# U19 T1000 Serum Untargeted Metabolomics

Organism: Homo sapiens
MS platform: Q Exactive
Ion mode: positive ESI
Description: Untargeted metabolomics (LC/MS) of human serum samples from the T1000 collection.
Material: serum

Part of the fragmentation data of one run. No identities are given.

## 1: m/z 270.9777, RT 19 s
INTENSE (>30%): 135.003
MODERATE (10-30%): 80.948, 104.993
FAINT (<10%): 82.945, 96.922, 214.007, 234.982

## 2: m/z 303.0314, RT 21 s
INTENSE (>30%): 176.066
MODERATE (10-30%): 80.948, 135.003, 184.980
FAINT (<10%): 82.945, 177.070

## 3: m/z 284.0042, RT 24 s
INTENSE (>30%): 80.948, 226.045
MODERATE (10-30%): 149.019, 152.057, 164.921
FAINT (<10%): 82.945, 90.977, 169.986, 204.064, 227.049

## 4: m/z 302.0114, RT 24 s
INTENSE (>30%): 135.003, 176.066
MODERATE (10-30%): 80.948, 110.071
FAINT (<10%): 82.945, 177.070, 191.041, 196.952

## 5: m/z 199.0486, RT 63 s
INTENSE (>30%): 128.951, 146.962, 158.961
MODERATE (10-30%): 55.935, 88.968, 107.951, 125.003, 131.975, 135.946, 199.048

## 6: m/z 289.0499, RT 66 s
INTENSE (>30%): 261.055
MODERATE (10-30%): 217.065, 262.058, 279.066
FAINT (<10%): 84.960, 90.977, 192.034, 215.050, 235.076, 243.045

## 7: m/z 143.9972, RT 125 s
INTENSE (>30%): 84.960
MODERATE (10-30%): 100.112, 102.970, 114.115
FAINT (<10%): 121.966

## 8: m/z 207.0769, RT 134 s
INTENSE (>30%): 84.960, 143.997
MODERATE (10-30%): 102.970, 125.987, 164.071
FAINT (<10%): 133.053, 149.060, 176.058, 190.123, 207.077

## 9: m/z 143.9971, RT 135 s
INTENSE (>30%): 84.960
MODERATE (10-30%): 100.112, 102.970, 114.115
FAINT (<10%): 121.966

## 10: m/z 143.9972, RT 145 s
INTENSE (>30%): 84.960
MODERATE (10-30%): 100.112, 102.970, 114.115
FAINT (<10%): 72.081, 121.966

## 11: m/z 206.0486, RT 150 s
INTENSE (>30%): 84.960, 143.997
MODERATE (10-30%): 102.970, 125.987
FAINT (<10%): 58.066, 90.977, 126.128, 128.950, 156.896, 188.840

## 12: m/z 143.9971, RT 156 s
INTENSE (>30%): 84.960, 100.112
MODERATE (10-30%): 102.970, 114.115
FAINT (<10%): 72.081, 120.981, 121.966

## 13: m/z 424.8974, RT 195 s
INTENSE (>30%): 90.977, 220.935, 288.922
FAINT (<10%): 50.998, 57.971, 81.061, 119.027, 147.848, 280.961, 391.334

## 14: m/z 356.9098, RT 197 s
INTENSE (>30%): 90.977, 220.935
MODERATE (10-30%): 288.923
FAINT (<10%): 289.926

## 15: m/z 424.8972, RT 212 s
INTENSE (>30%): 90.977, 220.935
MODERATE (10-30%): 288.922
FAINT (<10%): 80.948, 135.159, 299.314, 334.009, 374.047, 396.283, 399.669

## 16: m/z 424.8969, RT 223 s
INTENSE (>30%): 90.977, 220.935, 288.922
MODERATE (10-30%): 220.946
FAINT (<10%): 107.986, 200.069, 211.934, 244.976, 319.822, 364.381

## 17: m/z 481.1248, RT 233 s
INTENSE (>30%): 164.921
MODERATE (10-30%): 80.948, 90.977, 142.939
FAINT (<10%): 64.978, 97.065, 120.893, 213.163, 259.310, 288.922

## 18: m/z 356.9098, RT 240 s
INTENSE (>30%): 90.977, 220.935
MODERATE (10-30%): 288.922

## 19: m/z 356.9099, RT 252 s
INTENSE (>30%): 90.977, 220.935, 288.922

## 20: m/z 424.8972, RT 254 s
INTENSE (>30%): 90.977, 220.935, 288.922
FAINT (<10%): 83.876, 121.831, 220.945, 409.826

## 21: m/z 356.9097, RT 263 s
INTENSE (>30%): 90.977, 220.935
MODERATE (10-30%): 288.922
FAINT (<10%): 80.948, 91.891, 221.939

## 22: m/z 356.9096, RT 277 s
INTENSE (>30%): 90.977, 220.935
MODERATE (10-30%): 288.922
FAINT (<10%): 91.891

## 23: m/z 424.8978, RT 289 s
INTENSE (>30%): 90.977, 220.935, 288.922
FAINT (<10%): 80.948, 89.060, 105.070, 221.939, 242.980, 309.387, 319.917

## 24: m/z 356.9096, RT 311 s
INTENSE (>30%): 90.977, 220.935
MODERATE (10-30%): 288.922
FAINT (<10%): 91.890, 91.893

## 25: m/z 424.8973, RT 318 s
INTENSE (>30%): 90.977, 220.935
MODERATE (10-30%): 288.922
FAINT (<10%): 80.948

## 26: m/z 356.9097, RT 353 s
INTENSE (>30%): 90.977, 220.935
MODERATE (10-30%): 288.922
FAINT (<10%): 80.948

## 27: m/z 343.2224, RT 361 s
INTENSE (>30%): 343.222
MODERATE (10-30%): 80.948, 90.977, 105.034, 163.075
FAINT (<10%): 75.104, 94.062, 110.946, 303.241, 312.284

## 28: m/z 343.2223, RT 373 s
INTENSE (>30%): 80.948, 90.977, 343.223
MODERATE (10-30%): 82.945, 105.034, 140.069, 163.076
FAINT (<10%): 215.928, 237.154, 341.721

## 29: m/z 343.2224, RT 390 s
INTENSE (>30%): 343.222
MODERATE (10-30%): 80.948, 90.977
FAINT (<10%): 60.963, 82.945, 117.058, 133.086, 140.069, 198.969, 204.932

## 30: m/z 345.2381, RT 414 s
INTENSE (>30%): 90.977, 345.238
MODERATE (10-30%): 158.964
FAINT (<10%): 64.978, 80.948, 82.945, 132.988, 184.889, 236.907

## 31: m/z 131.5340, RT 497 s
INTENSE (>30%): 88.004, 89.002, 97.010
MODERATE (10-30%): 98.007, 115.964, 117.960
FAINT (<10%): 62.929, 87.004, 111.020, 121.966

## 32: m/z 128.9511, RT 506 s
INTENSE (>30%): 87.004, 113.964
MODERATE (10-30%): 77.999
FAINT (<10%): 86.007, 88.953, 96.009, 111.969
